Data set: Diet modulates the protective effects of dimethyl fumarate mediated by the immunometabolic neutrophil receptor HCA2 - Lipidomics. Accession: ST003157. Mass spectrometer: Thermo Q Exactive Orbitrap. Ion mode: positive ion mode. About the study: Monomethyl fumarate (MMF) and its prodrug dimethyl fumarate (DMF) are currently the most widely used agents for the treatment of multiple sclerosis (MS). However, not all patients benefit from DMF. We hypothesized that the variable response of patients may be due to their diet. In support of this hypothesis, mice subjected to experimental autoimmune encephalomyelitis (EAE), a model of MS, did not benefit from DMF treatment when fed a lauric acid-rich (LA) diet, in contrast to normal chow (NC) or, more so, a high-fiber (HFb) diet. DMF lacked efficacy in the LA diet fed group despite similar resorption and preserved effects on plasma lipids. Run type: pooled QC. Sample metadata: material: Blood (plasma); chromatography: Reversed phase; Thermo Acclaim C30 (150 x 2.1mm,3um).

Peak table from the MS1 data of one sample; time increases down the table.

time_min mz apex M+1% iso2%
6.62 850.537 3.2e5 - -
6.64 717.555 2.8e6 43 10
6.64 447.345 1.1e6 28 -
6.64 739.537 6.6e5 - -
6.64 850.913 2.3e5 - -
6.67 870.585 3.9e5 37 -
6.70 620.492 6.1e5 - -
6.70 664.457 2.4e5 42 -
6.74 566.455 1.5e6 36 6
6.74 469.329 1.0e6 36 -
6.74 1261.764 5.9e5 65 28
6.74 855.239 3.7e5 - -
6.74 1283.745 3.6e5 63 25
6.74 855.908 3.4e5 - -
6.74 870.919 2.3e5 45 -
6.77 878.570 3.1e6 59 19
6.77 728.522 2.3e6 47 -
6.77 821.228 3.3e5 125 -
6.77 835.903 2.9e5 108 -
6.77 1023.702 2.5e5 122 -
6.79 832.512 8.4e5 56 -
6.79 693.528 2.6e5 - -
6.79 854.495 2.4e5 85 -
6.85 806.886 5.9e5 77 -
6.85 599.428 5.4e5 40 -
6.85 900.553 5.0e5 47 -
6.85 1001.687 3.2e5 118 -
6.85 846.562 2.7e5 59 -
6.88 802.594 6.9e5 - -
6.88 512.467 6.6e5 39 -
6.88 817.642 3.8e5 55 -
6.88 1037.464 2.4e5 - -
6.92 772.548 2.6e6 49 -
6.92 765.513 2.1e6 43 12
6.92 868.507 7.9e5 54 -
6.92 638.451 7.8e5 35 15
6.92 713.499 6.4e5 49 -
6.92 833.499 6.0e5 - -
6.92 469.365 4.9e5 33 -
6.92 750.505 4.5e5 57 -
6.92 782.503 4.4e5 - -
6.92 969.475 4.4e5 42 -
6.92 901.487 4.3e5 57 -
6.92 657.533 4.2e5 - -
6.92 710.517 3.5e5 49 -
6.92 1372.061 3.2e5 - -
6.92 755.485 3.1e5 42 -
6.92 816.493 2.3e5 - -
6.94 800.519 5.6e6 47 -
6.94 794.530 7.9e5 56 -
6.94 791.876 6.1e5 104 -
6.94 808.588 3.4e5 - -
6.94 1535.874 3.3e5 75 -
6.94 1540.834 2.5e5 - -
6.99 783.592 1.6e6 64 19
6.99 788.547 1.2e6 40 -
6.99 810.528 1.2e6 - -
6.99 822.563 9.7e5 47 -
6.99 480.277 6.8e5 - -
6.99 804.612 6.4e5 - -
6.99 777.870 6.0e5 84 -
6.99 766.565 5.1e5 - -
6.99 979.673 4.6e5 134 -
6.99 498.288 3.9e5 - -
6.99 792.879 2.7e5 - -
7.02 608.464 4.0e6 34 -
7.02 768.475 1.8e6 56 13
7.02 1210.812 1.5e6 91 37
7.02 1416.755 1.5e6 87 28
7.02 748.548 1.4e6 - -
7.02 1215.766 9.8e5 63 -
7.02 777.201 9.3e5 54 -
7.02 630.446 8.7e5 - -
7.02 521.380 8.0e5 - -
7.02 716.461 7.0e5 38 -
7.02 957.659 5.4e5 84 -
7.02 848.578 4.6e5 64 -
7.02 770.531 3.9e5 64 -
7.02 1232.743 3.6e5 - -
7.02 1135.270 2.9e5 - -
7.02 836.464 2.6e5 - -
7.07 876.550 1.2e7 54 18
7.07 1394.775 7.6e6 73 33
7.07 1389.820 5.4e6 80 33
7.07 894.522 1.6e6 41 -
7.07 944.537 1.3e6 56 -
7.07 599.502 9.4e5 34 -
7.07 762.527 8.2e5 152 -
7.07 719.873 6.6e5 69 -
7.07 842.508 5.9e5 63 -
7.07 892.522 5.4e5 77 -
7.07 641.414 5.2e5 - -
7.07 1484.743 4.6e5 - -
7.07 935.645 4.6e5 120 -
7.07 678.566 4.5e5 - -
7.07 1354.781 4.4e5 87 -
7.12 826.534 1.3e7 50 -
7.12 705.552 4.3e6 45 11
7.12 798.563 2.8e6 56 -
7.12 874.555 1.9e6 44 -
7.12 727.535 1.3e6 - -
7.12 739.512 1.1e6 46 19
7.12 1424.090 1.0e6 - -
7.12 776.573 9.8e5 - -
7.12 494.565 9.5e5 - -
7.12 896.536 9.3e5 45 -
7.12 664.467 9.1e5 - -
7.12 1527.086 8.6e5 94 -
7.12 683.547 6.7e5 - -
7.12 820.545 6.2e5 - -
7.12 785.464 3.5e5 - -
7.12 913.628 3.3e5 106 -
7.12 1503.082 3.2e5 - -
7.12 767.539 3.1e5 - -
7.17 726.503 1.2e7 39 11
7.17 791.527 2.6e6 33 -
7.17 747.850 8.1e5 138 -
7.17 719.568 7.4e5 - -
7.17 859.518 6.4e5 48 -
7.17 880.582 5.4e5 69 -
7.17 742.477 4.6e5 - -
7.17 808.514 4.2e5 65 -
7.17 927.501 4.0e5 68 -
7.17 1112.759 3.1e5 92 -
7.17 741.552 2.9e5 - -
7.17 1580.064 2.7e5 - -
7.17 788.516 2.6e5 - -
7.17 980.636 2.4e5 91 -
7.22 794.491 1.4e6 39 -
7.22 634.479 9.1e5 55 -
7.22 1169.713 8.9e5 66 -
7.22 1430.834 7.8e5 91 -
7.22 733.174 7.3e5 148 -
7.22 1452.814 5.1e5 - -
7.22 1477.070 4.5e5 86 -
7.22 1090.745 3.4e5 130 -
7.22 647.503 3.3e5 - -
7.22 995.489 2.9e5 72 -
7.22 1481.033 2.8e5 - -
7.22 843.656 2.4e5 - -
7.27 844.506 2.7e6 47 17
7.27 792.493 8.4e5 38 -
7.27 1105.695 7.5e5 - -
7.27 1083.713 6.0e5 - -
7.27 1153.718 6.0e5 - -
7.27 1531.048 5.1e5 - -
7.27 861.495 5.1e5 - -
7.27 1243.749 3.8e5 104 -
7.27 958.621 3.2e5 74 -
7.27 936.608 3.1e5 98 -
7.31 694.523 1.1e6 48 -
7.31 829.678 7.2e5 - -
7.31 850.592 5.7e5 72 -
7.31 858.523 3.2e5 - -
7.31 851.659 2.9e5 - -
7.31 872.573 2.7e5 - -
7.31 891.620 2.7e5 89 -
7.35 774.563 6.4e6 47 -
7.35 762.504 9.9e5 39 -
7.35 1606.078 8.7e5 98 -
7.35 1556.058 7.6e5 120 -
7.35 1068.732 4.9e5 127 -
7.35 812.520 4.8e5 - -
7.35 910.507 4.5e5 83 95
7.35 914.596 3.9e5 85 -
7.35 803.661 3.0e5 - -
7.35 1398.805 3.0e5 - -
7.39 920.537 5.4e6 55 19
7.39 870.521 4.9e6 48 -
7.39 630.445 4.5e6 34 -
7.39 1632.094 2.7e6 106 -
7.39 868.523 2.3e6 48 -
7.39 1682.111 1.4e6 102 -
7.39 796.545 1.4e6 59 -
7.39 718.498 1.1e6 68 -
7.39 590.480 1.0e6 - -
7.39 988.524 1.0e6 48 -
7.39 924.267 9.7e5 - -
7.39 937.526 8.3e5 - -
7.39 703.823 8.1e5 94 -
7.39 938.506 7.8e5 41 -
7.39 777.587 6.2e5 - -
7.39 926.266 6.0e5 - -
7.39 1217.313 5.8e5 158 -
7.39 780.456 5.3e5 - -
7.39 889.616 5.3e5 - -
7.39 764.518 4.9e5 - -
7.39 839.600 3.5e5 - -
7.39 621.487 3.3e5 - -
7.45 1582.079 4.1e6 92 -
7.45 727.574 3.7e6 42 12
7.45 1532.062 3.0e6 98 -
7.45 677.558 2.1e6 44 -
7.45 742.536 1.8e6 46 -
7.45 818.508 1.6e6 48 -
7.45 749.555 1.0e6 59 -
7.45 848.575 9.2e5 - -
7.45 887.511 7.2e5 - -
7.45 1651.073 7.2e5 - -
7.45 784.563 7.1e5 - -
7.45 884.535 7.1e5 - -
7.45 1192.307 6.9e5 155 -
7.45 1167.299 6.1e5 181 -
7.45 1506.043 5.9e5 82 -
7.45 1601.061 5.5e5 - -
7.45 1006.497 4.5e5 - -
7.45 893.084 4.2e5 - -
7.45 810.593 4.0e5 - -
7.45 860.491 3.9e5 - -
7.45 1179.798 3.1e5 - -
7.45 704.826 2.7e5 - -
7.45 811.481 2.6e5 - -
7.45 743.461 2.5e5 - -
7.49 820.506 6.2e6 47 -
7.49 623.502 4.9e6 47 -
7.49 798.562 3.4e6 44 -
7.49 768.494 2.4e6 - -
7.49 1482.047 2.3e6 106 63
7.49 1461.071 2.0e6 - -
7.49 900.557 1.8e6 56 -
7.49 429.371 1.8e6 28 -
7.49 1474.838 1.7e6 88 -
7.49 1024.705 1.0e6 120 -
7.49 1046.719 1.0e6 118 -
7.49 837.493 9.7e5 - -
7.49 445.366 9.4e5 - -
7.49 573.487 4.7e5 - -
7.49 834.524 4.6e5 - -
7.55 689.481 7.2e5 73 -
7.55 1205.315 3.5e5 - -
7.60 721.584 6.4e6 44 10
7.60 1558.078 3.7e6 98 -
7.60 1508.063 3.0e6 84 85
7.60 1486.081 2.6e6 106 -
7.60 814.534 2.1e6 61 -
7.60 1249.737 1.4e6 54 -
7.60 1002.694 1.4e6 96 -
7.60 863.509 8.1e5 - -
7.60 674.807 7.4e5 - -
7.66 846.521 8.0e6 46 12
7.66 1512.097 5.4e6 103 50
7.66 1534.077 5.4e6 94 -
7.66 803.602 4.3e6 54 17
7.66 880.582 4.2e6 56 -
7.66 794.509 2.1e6 58 -
7.66 788.519 1.8e6 75 -
7.66 1468.088 1.7e6 - -
7.66 825.584 1.3e6 - -
7.66 1602.072 1.3e6 73 42
7.66 1627.070 1.2e6 - -
7.66 1658.105 1.2e6 - -
7.66 824.577 1.2e6 - -
7.66 1168.810 1.0e6 90 -
7.66 1193.313 9.6e5 - -
7.66 1549.104 9.0e5 - -
7.66 815.598 8.3e5 - -
7.66 719.459 7.2e5 - -
7.66 1215.309 6.1e5 - -
7.66 1656.080 4.5e5 - -
7.66 967.673 3.8e5 - -
7.71 896.536 9.7e6 55 15
7.71 1206.322 4.9e6 106 -
7.71 844.522 3.8e6 57 -
7.71 692.522 2.5e6 36 -
7.71 1610.610 2.2e6 - -
7.71 1652.083 2.0e6 111 -
7.71 1181.315 2.0e6 147 -
7.71 738.504 2.0e6 - -
7.71 756.610 1.9e6 - -
7.71 549.487 1.7e6 - -
7.71 1585.599 1.6e6 - -
7.71 980.682 1.4e6 151 -
7.71 913.526 1.3e6 - -
7.71 964.520 1.2e6 - -
7.71 1241.319 1.2e6 - -
7.71 804.042 9.5e5 - -
7.71 1594.080 9.4e5 - -
7.71 1545.070 8.2e5 - -
7.71 597.485 8.1e5 - -
7.71 865.619 7.8e5 - -
7.71 886.506 7.2e5 - -
7.71 1596.091 6.5e5 155 -
7.71 762.564 5.2e5 - -
7.78 1608.094 3.9e6 111 -
7.78 734.575 3.1e6 35 -
7.78 1193.817 2.3e6 - -
7.78 554.512 1.8e6 - -
7.78 840.549 9.8e5 - -
7.78 1218.321 8.6e5 96 -
7.78 1626.072 5.6e5 - -
7.83 818.567 7.9e6 53 17
7.83 764.557 5.0e6 52 -
7.83 903.496 3.8e6 49 -
7.83 741.552 2.4e6 - -
7.83 1661.054 1.8e6 76 -
7.83 1709.056 1.4e6 111 -
7.83 936.653 1.4e6 85 -
7.83 1764.029 7.9e5 - -
7.87 859.531 1.1e7 47 16
7.87 881.513 1.1e7 48 -
7.87 718.537 5.9e6 46 12
7.87 1616.074 2.6e6 - -
7.87 1741.041 2.4e6 57 -
7.87 1718.058 2.3e6 - -
7.87 1639.070 2.1e6 91 -
7.87 1735.080 1.8e6 - -
7.87 958.666 1.4e6 97 -
7.87 1720.067 1.1e6 57 -
7.87 1673.059 5.4e5 - -
7.87 1786.013 5.0e5 - -
7.93 1538.112 1.3e7 89 49
7.93 782.509 8.1e6 54 -
7.93 1641.088 6.2e6 117 67
7.93 1560.094 6.0e6 80 -
7.93 1610.107 5.6e6 93 -
7.93 1663.066 3.6e6 111 -
7.93 782.472 3.6e6 45 -
7.93 782.665 2.7e6 48 -
7.93 1685.051 2.5e6 91 104
7.93 738.542 2.2e6 63 -
7.93 1636.587 2.1e6 68 -
7.93 1182.825 1.8e6 85 -
7.93 1208.333 1.7e6 - -
7.93 805.053 1.5e6 - -
7.93 1598.612 1.5e6 68 -
7.93 715.575 1.4e6 40 -
7.93 1087.684 1.4e6 - -
7.93 1194.322 1.3e6 - -
7.93 1625.091 1.1e6 - -
7.93 790.571 1.0e6 - -
7.93 1208.835 9.7e5 - -
7.93 714.506 9.6e5 - -
7.93 1744.069 9.3e5 - -
7.93 1766.044 8.3e5 71 -
7.93 1671.086 7.9e5 - -
7.93 1698.564 7.2e5 104 -
7.93 1675.071 6.2e5 117 -
7.93 1661.588 5.8e5 - -
7.98 1667.104 5.8e6 103 47
7.98 885.546 4.7e6 64 13
7.98 1195.329 4.4e6 158 -
7.98 907.529 4.2e6 48 -
7.98 1550.113 3.6e6 - -
7.98 1638.149 3.4e6 - -
7.98 1689.085 3.2e6 109 64
7.98 1586.610 2.9e6 89 -
7.98 1574.107 2.7e6 - -
7.98 1711.068 1.9e6 87 83
7.98 1572.094 1.8e6 89 -
7.98 1654.095 1.5e6 103 48
7.98 794.057 1.4e6 - -
7.98 1552.121 1.3e6 - -
7.98 1648.584 9.6e5 135 -
7.98 1629.085 8.8e5 - -
7.98 1573.602 8.2e5 - -
7.98 1258.808 7.3e5 - -
7.98 1729.048 4.8e5 - -
8.05 872.536 8.0e6 51 14
8.05 790.534 4.7e6 48 -
8.05 820.524 3.7e6 48 -
8.05 835.532 2.9e6 - -
8.05 1617.084 2.6e6 99 60
8.05 764.522 2.4e6 55 -
8.05 664.527 2.3e6 38 -
8.05 1615.155 1.7e6 - -
8.05 929.509 1.6e6 - -
8.05 889.526 1.2e6 - -
8.05 1289.964 1.1e6 - -
8.05 841.617 1.1e6 54 -
8.05 940.523 1.0e6 - -
8.05 914.638 9.8e5 108 -
8.05 804.472 7.5e5 - -
8.05 1524.117 5.9e5 - -
8.05 829.679 5.3e5 - -
8.05 862.507 5.1e5 - -
8.05 1722.065 5.1e5 - -
8.10 852.558 8.1e6 45 -
8.10 878.567 6.5e6 65 -
8.10 857.517 3.7e6 57 -
8.10 879.496 1.8e6 - -
8.10 779.604 1.1e6 - -
8.10 690.540 8.7e5 - -
8.10 1008.511 4.5e5 - -
8.16 816.550 4.1e6 51 -
8.16 882.598 2.4e6 55 23
8.16 1498.838 2.2e6 67 45
8.16 892.626 7.5e5 107 -
8.21 601.518 1.1e7 40 -
8.21 623.503 8.3e6 46 -
8.21 839.553 4.3e6 50 -
8.21 1476.855 3.8e6 75 38
8.21 1493.882 2.1e6 90 -
8.21 883.531 1.8e6 73 -
8.21 822.526 1.5e6 50 -
8.21 1648.049 8.1e5 86 -
8.21 1604.087 7.7e5 124 -
8.21 862.549 6.5e5 - -
8.26 740.559 1.1e7 46 12
8.26 846.522 6.4e6 49 -
8.26 816.589 5.7e6 59 -
